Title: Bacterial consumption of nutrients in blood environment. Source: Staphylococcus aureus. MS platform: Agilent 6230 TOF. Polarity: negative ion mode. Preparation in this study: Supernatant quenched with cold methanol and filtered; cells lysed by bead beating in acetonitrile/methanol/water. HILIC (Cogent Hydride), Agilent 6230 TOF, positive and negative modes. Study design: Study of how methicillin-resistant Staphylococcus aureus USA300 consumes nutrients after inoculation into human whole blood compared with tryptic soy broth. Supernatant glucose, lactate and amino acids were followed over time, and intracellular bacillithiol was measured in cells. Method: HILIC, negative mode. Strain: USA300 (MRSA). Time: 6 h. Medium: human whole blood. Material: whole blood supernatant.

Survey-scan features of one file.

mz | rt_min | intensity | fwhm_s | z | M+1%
283.133 | 0.15 | 8.5e3 | 6 | - | -
400.941 | 0.17 | 7.4e3 | 8 | - | -
385.130 | 0.19 | 1.0e4 | 36 | - | -
499.308 | 0.20 | 6.8e3 | 35 | - | -
133.921 | 0.22 | 2.3e4 | 12 | - | -
133.947 | 0.22 | 2.2e4 | 12 | - | -
283.131 | 0.27 | 8.7e3 | 9 | - | -
214.011 | 0.27 | 7.2e3 | 12 | - | -
207.015 | 0.29 | 1.2e4 | 14 | - | -
118.932 | 0.29 | 6.6e3 | 18 | - | -
323.164 | 0.30 | 9.1e3 | 8 | - | -
156.020 | 0.30 | 6.2e3 | 26 | - | -
283.134 | 0.35 | 7.7e3 | 31 | - | -
195.035 | 0.37 | 5.9e3 | 9 | - | -
282.977 | 0.39 | 9.7e3 | 16 | - | -
213.923 | 0.39 | 9.3e3 | 21 | - | -
323.160 | 0.39 | 9.3e3 | 15 | - | -
236.091 | 0.39 | 9.0e3 | 5 | - | -
236.960 | 0.39 | 6.6e3 | 14 | - | -
384.144 | 0.39 | 6.4e3 | 22 | - | -
1037.991 | 0.40 | 1.1e4 | 7 | - | -
400.939 | 0.40 | 9.0e3 | 11 | - | -
286.923 | 0.42 | 6.3e3 | 9 | - | -
217.038 | 0.42 | 6.0e3 | 8 | - | -
242.091 | 0.44 | 7.1e3 | 8 | - | -
412.144 | 0.44 | 6.5e3 | 34 | - | -
271.074 | 0.45 | 6.3e3 | 9 | - | -
309.987 | 0.47 | 6.4e3 | 31 | - | -
328.183 | 0.49 | 8.5e3 | 24 | - | -
196.927 | 0.49 | 7.3e3 | 17 | - | -
256.822 | 0.49 | 6.0e3 | 20 | - | -
204.971 | 0.52 | 9.4e3 | 12 | - | -
301.070 | 0.52 | 6.6e3 | 27 | - | -
118.927 | 0.52 | 6.5e3 | 11 | - | -
427.087 | 0.52 | 6.1e3 | 18 | - | -
271.069 | 0.54 | 6.2e3 | 11 | - | -
133.921 | 0.55 | 2.1e4 | 15 | - | -
201.042 | 0.55 | 9.2e3 | 20 | - | -
236.954 | 0.55 | 6.5e3 | 10 | - | -
248.040 | 0.57 | 7.2e3 | 37 | - | -
485.134 | 0.57 | 5.9e3 | 9 | - | -
213.957 | 0.59 | 8.1e3 | 17 | - | -
485.128 | 0.59 | 7.0e3 | 22 | - | -
400.943 | 0.60 | 9.9e3 | 18 | - | -
288.927 | 0.60 | 7.2e3 | 18 | - | -
251.086 | 0.60 | 7.0e3 | 12 | - | -
329.156 | 0.60 | 6.7e3 | 10 | - | -
1021.622 | 0.62 | 1.1e4 | 10 | - | -
111.861 | 0.62 | 9.3e3 | 15 | - | -
236.093 | 0.62 | 8.3e3 | 18 | - | -
196.929 | 0.64 | 9.1e3 | 10 | - | -
215.024 | 0.64 | 8.0e3 | 15 | - | -
367.227 | 0.64 | 7.3e3 | 23 | - | -
173.039 | 0.64 | 6.6e3 | 6 | - | -
133.947 | 0.65 | 2.1e4 | 15 | - | -
176.962 | 0.65 | 8.4e3 | 10 | - | -
323.166 | 0.67 | 8.5e3 | 18 | - | -
723.533 | 0.72 | 3.3e4 | 15 | 1 | 42
751.563 | 0.72 | 1.0e4 | 14 | 1 | 70
455.054 | 0.74 | 3.0e4 | 10 | - | -
218.996 | 0.74 | 2.6e4 | 11 | - | -
438.040 | 0.74 | 2.5e4 | 8 | - | -
498.926 | 0.74 | 2.5e4 | 11 | - | -
190.991 | 0.74 | 2.4e4 | 10 | - | -
468.055 | 0.74 | 1.6e4 | 7 | - | -
450.073 | 0.74 | 1.4e4 | 6 | - | -
535.179 | 0.74 | 1.3e4 | 12 | - | -
562.212 | 0.74 | 1.3e4 | 13 | - | -
1124.003 | 0.74 | 1.2e4 | 12 | - | -
240.982 | 0.74 | 1.2e4 | 11 | - | -
536.170 | 0.74 | 9.4e3 | 10 | - | -
471.034 | 0.74 | 8.7e3 | 5 | - | -
275.019 | 0.74 | 8.5e3 | 12 | - | -
243.006 | 0.74 | 7.9e3 | 5 | - | -
403.943 | 0.74 | 7.9e3 | 10 | - | -
523.152 | 0.74 | 7.6e3 | 10 | - | -
218.016 | 0.74 | 7.5e3 | 6 | - | -
464.092 | 0.74 | 6.1e3 | 8 | - | -
254.989 | 0.75 | 3.2e4 | 5 | - | -
360.987 | 0.75 | 3.2e4 | 7 | 1 | 23
201.019 | 0.75 | 2.6e4 | 11 | - | -
57.976 | 0.75 | 2.2e4 | 6 | - | -
79.957 | 0.75 | 2.2e4 | 13 | - | -
266.887 | 0.75 | 2.2e4 | 11 | - | -
378.032 | 0.75 | 2.0e4 | 11 | - | -
606.999 | 0.75 | 1.8e4 | 11 | 1 | 30
247.040 | 0.75 | 1.6e4 | 9 | - | -
286.930 | 0.75 | 1.4e4 | 8 | - | -
93.031 | 0.75 | 1.4e4 | 9 | - | -
807.080 | 0.75 | 1.2e4 | 10 | - | -
312.835 | 0.75 | 1.1e4 | 6 | - | -
812.040 | 0.75 | 1.1e4 | 10 | - | -
226.016 | 0.75 | 1.0e4 | 10 | - | -
308.839 | 0.75 | 9.8e3 | 12 | - | -
622.974 | 0.75 | 8.6e3 | 10 | - | -
816.995 | 0.75 | 8.4e3 | 10 | - | -
453.226 | 0.75 | 7.7e3 | 12 | - | -
837.036 | 0.75 | 7.0e3 | 8 | - | -
420.939 | 0.75 | 6.5e3 | 12 | - | -
515.150 | 0.75 | 6.2e3 | 11 | - | -
832.972 | 0.75 | 5.9e3 | 9 | - | -
427.213 | 0.77 | 3.1e4 | 11 | 1 | 28
473.001 | 0.77 | 2.9e4 | 9 | - | -
231.008 | 0.77 | 2.6e4 | 14 | - | -
246.046 | 0.77 | 2.4e4 | 10 | - | -
246.981 | 0.77 | 2.4e4 | 4 | - | -
214.003 | 0.77 | 2.4e4 | 10 | - | -
371.186 | 0.77 | 2.3e4 | 7 | - | -
373.939 | 0.77 | 2.2e4 | 12 | - | -
471.241 | 0.77 | 1.9e4 | 6 | - | -
246.003 | 0.77 | 1.9e4 | 9 | - | -
348.955 | 0.77 | 1.8e4 | 14 | - | -
491.277 | 0.77 | 1.5e4 | 12 | 1 | 33
353.090 | 0.77 | 1.5e4 | 15 | - | -
305.067 | 0.77 | 1.4e4 | 14 | - | -
479.282 | 0.77 | 1.4e4 | 9 | - | -
284.992 | 0.77 | 1.4e4 | 5 | - | -
261.007 | 0.77 | 1.3e4 | 13 | - | -
276.000 | 0.77 | 1.2e4 | 14 | - | -
232.009 | 0.77 | 1.1e4 | 13 | - | -
413.198 | 0.77 | 1.1e4 | 12 | - | -
469.227 | 0.77 | 1.1e4 | 10 | - | -
631.993 | 0.77 | 9.0e3 | 11 | - | -
535.301 | 0.77 | 8.5e3 | 10 | - | -
531.166 | 0.77 | 7.4e3 | 12 | - | -
314.723 | 0.77 | 7.3e3 | 11 | - | -
557.180 | 0.77 | 6.4e3 | 10 | - | -
293.175 | 0.77 | 6.2e3 | 17 | - | -
509.288 | 0.77 | 6.1e3 | 4 | - | -
398.991 | 0.79 | 2.9e4 | 6 | - | -
440.018 | 0.79 | 2.2e4 | 11 | 1 | 40
445.894 | 0.79 | 1.6e4 | 8 | 1 | 38
443.897 | 0.79 | 1.4e4 | 8 | - | -
345.970 | 0.79 | 1.4e4 | 13 | - | -
301.766 | 0.79 | 1.1e4 | 11 | - | -
303.762 | 0.79 | 7.5e3 | 10 | - | -
446.997 | 0.79 | 6.5e3 | 9 | - | -
264.926 | 0.80 | 1.4e4 | 14 | - | -
194.911 | 0.80 | 9.1e3 | 7 | - | -
200.813 | 0.80 | 8.6e3 | 9 | - | -
260.021 | 0.80 | 8.1e3 | 9 | - | -
514.902 | 0.80 | 7.4e3 | 11 | - | -
248.037 | 0.80 | 5.9e3 | 9 | - | -
208.976 | 0.82 | 1.6e4 | 9 | - | -
259.001 | 0.82 | 1.3e4 | 8 | - | -
700.282 | 0.82 | 1.0e4 | 10 | 1 | 51
722.264 | 0.82 | 8.6e3 | 10 | - | -
481.996 | 0.82 | 8.2e3 | 7 | - | -
238.996 | 0.82 | 8.1e3 | 9 | - | -
256.995 | 0.82 | 7.9e3 | 8 | - | -
738.257 | 0.82 | 6.6e3 | 8 | - | -
285.706 | 0.84 | 2.7e4 | 10 | - | -
341.033 | 0.84 | 2.7e4 | 11 | 1 | 32
522.158 | 0.84 | 2.3e4 | 12 | - | -
346.973 | 0.84 | 2.1e4 | 12 | 1 | 29
245.754 | 0.84 | 2.0e4 | 8 | - | -
181.840 | 0.84 | 1.9e4 | 9 | - | -
499.001 | 0.84 | 1.9e4 | 8 | - | -
218.788 | 0.84 | 1.8e4 | 10 | - | -
310.837 | 0.84 | 1.7e4 | 12 | - | -
448.107 | 0.84 | 1.6e4 | 13 | - | -
433.062 | 0.84 | 1.3e4 | 10 | - | -
516.170 | 0.84 | 1.3e4 | 13 | - | -
283.709 | 0.84 | 1.3e4 | 10 | - | -
312.838 | 0.84 | 1.0e4 | 5 | - | -
489.842 | 0.84 | 9.6e3 | 5 | - | -
302.924 | 0.84 | 9.2e3 | 12 | - | -
260.940 | 0.84 | 9.0e3 | 13 | - | -
296.685 | 0.84 | 8.6e3 | 4 | - | -
329.656 | 0.84 | 8.5e3 | 5 | - | -
408.974 | 0.84 | 8.2e3 | 8 | - | -
483.995 | 0.84 | 8.1e3 | 8 | - | -
716.276 | 0.84 | 6.3e3 | 8 | - | -
287.703 | 0.85 | 2.3e4 | 11 | - | -
344.978 | 0.85 | 1.6e4 | 15 | - | -
349.998 | 0.85 | 1.5e4 | 8 | - | -
423.001 | 0.85 | 1.2e4 | 7 | - | -
216.790 | 0.85 | 1.1e4 | 9 | - | -
499.998 | 0.85 | 1.0e4 | 7 | - | -
301.681 | 0.85 | 9.3e3 | 8 | - | -
331.653 | 0.85 | 9.3e3 | 5 | - | -
289.701 | 0.85 | 9.0e3 | 8 | - | -
316.040 | 0.85 | 8.9e3 | 13 | - | -
270.745 | 0.85 | 8.9e3 | 10 | - | -
484.080 | 0.85 | 7.8e3 | 7 | - | -
198.814 | 0.85 | 7.8e3 | 12 | - | -
305.678 | 0.85 | 6.2e3 | 6 | - | -
269.964 | 0.87 | 6.6e3 | 11 | - | -
288.915 | 0.89 | 3.1e4 | 11 | - | -
547.180 | 0.89 | 1.6e4 | 13 | 1 | 47
511.260 | 0.89 | 1.4e4 | 10 | - | -
800.244 | 0.89 | 1.3e4 | 16 | 1 | 47
476.138 | 0.89 | 1.1e4 | 12 | - | -
421.079 | 0.89 | 1.1e4 | 10 | - | -
675.197 | 0.89 | 1.0e4 | 14 | - | -
304.917 | 0.89 | 7.0e3 | 12 | - | -
414.073 | 0.89 | 7.0e3 | 9 | - | -
299.769 | 0.89 | 6.8e3 | 9 | - | -
384.065 | 0.90 | 2.0e4 | 9 | - | -
382.068 | 0.90 | 2.0e4 | 8 | - | -
